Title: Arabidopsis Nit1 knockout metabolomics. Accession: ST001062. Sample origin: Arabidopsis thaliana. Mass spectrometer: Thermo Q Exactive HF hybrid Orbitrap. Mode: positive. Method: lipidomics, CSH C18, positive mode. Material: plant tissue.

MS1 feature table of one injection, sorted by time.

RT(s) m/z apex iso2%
615 999.8132 1.3e6 30
615 749.6242 9.2e5 -
616 994.8593 3.7e6 25
616 814.7451 1.1e6 -
616 381.3521 5.5e5 -
617 924.8021 5.0e5 -
618 675.6091 2.6e6 16
618 713.5643 2.0e6 -
618 257.2267 1.7e6 -
618 285.2580 1.5e6 -
618 327.3050 1.2e6 -
618 547.5157 8.3e5 -
618 189.1640 7.1e5 -
618 174.3944 5.9e5 -
618 287.2738 5.3e5 -
618 173.4064 1.8e6 -
618 161.1326 1.8e6 -
618 243.2111 1.5e6 -
618 147.1171 1.5e6 -
618 299.2737 1.4e6 -
618 1071.9860 1.4e6 33
618 175.1484 1.2e6 -
618 135.1170 1.1e6 -
618 149.1328 8.6e5 -
618 463.4296 7.7e5 -
618 133.1014 7.6e5 -
618 313.2895 5.8e5 -
618 784.5487 5.4e5 -
618 261.2581 4.8e5 -
619 173.1556 3.4e6 -
619 845.7168 2.5e6 21
619 173.1605 2.1e6 -
619 173.4112 1.2e6 -
619 710.6822 1.2e6 -
619 714.5675 1.0e6 -
619 1005.8057 7.6e5 -
619 325.2895 7.5e5 -
619 247.2425 6.1e5 -
619 562.5354 6.0e5 -
620 214.1021 1.6e6 -
